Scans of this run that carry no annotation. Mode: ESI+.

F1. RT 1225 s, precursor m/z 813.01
267.3334/28
285.2248/59
359.2971/21
511.1906/20
569.3791/12
585.3464/17
586.6664/26
587.4836/100
603.3551/9
611.3691/7
715.5390/19
716.7035/5
752.6479/12
795.4457/17

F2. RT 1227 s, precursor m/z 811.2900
375.3210/6
551.3270/12
583.1533/15
585.3672/100
601.1208/25

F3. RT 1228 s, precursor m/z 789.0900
261.2759/5
285.2607/14
335.3844/12
437.1605/5
511.1944/13
545.4443/20
561.1708/15
562.5187/11
563.3559/100
717.3884/12
735.3473/7
753.3840/8
770.7772/6
771.3793/41

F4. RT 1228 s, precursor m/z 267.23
157.1851/5
217.2456/16
235.2268/100
249.2962/8

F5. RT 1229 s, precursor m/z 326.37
207.1709/5
217.1876/12
235.2429/11
252.2396/15
284.2836/6
294.2283/100

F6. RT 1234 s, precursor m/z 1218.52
478.3685/5
501.3298/6
515.4390/8
516.5861/10
520.3282/8
531.3892/38
532.4581/10
591.4868/21
609.3422/100
610.3857/76
918.3690/10
1103.9930/11
1138.7742/6
1186.0957/12

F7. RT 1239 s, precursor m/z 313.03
90.9563/11
95.0551/8
108.9066/5
148.9750/33
161.1433/19
204.8161/100
213.0827/14
257.1789/10
271.1696/10
284.2042/5
294.2744/12
298.2801/18
309.0900/6
311.1890/6

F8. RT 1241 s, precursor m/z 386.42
240.8831/4
246.0337/5
346.1856/6
355.8201/8
357.0102/11
358.3584/19
359.4133/16
360.3556/7
368.3903/7
369.2838/6
370.2076/29
371.3376/66
372.3670/100

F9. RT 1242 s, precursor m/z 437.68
377.2344/100
378.2791/24
423.4062/4

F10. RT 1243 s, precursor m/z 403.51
343.1777/100
344.2571/10
388.2451/5

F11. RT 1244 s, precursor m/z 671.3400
539.3969/16
553.3674/7
566.3046/15
567.3999/38
568.5291/12
595.4008/8
611.3185/95
612.3818/29
621.4824/8
622.2941/16
623.4113/7
627.3475/12
653.3030/100
654.4639/35

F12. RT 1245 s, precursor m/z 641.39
549.2817/14
563.5048/8
591.2972/5
609.2353/7
622.4247/18
623.2780/100

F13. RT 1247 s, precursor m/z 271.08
136.9628/37
149.0088/9
159.1100/42
175.0301/44
178.2270/9
185.0659/11
215.1980/31
217.0553/10
228.2253/8
229.2788/21
237.0964/6
239.1062/56
253.2100/100
271.0792/9

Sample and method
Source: Okeania erythroflocculosa
Instrument: LTQ Advantage Max spectrometer
Method: LTQ Advantage Max
Project: Cyanobacteria, Okeania erythroflocculosa
Accession: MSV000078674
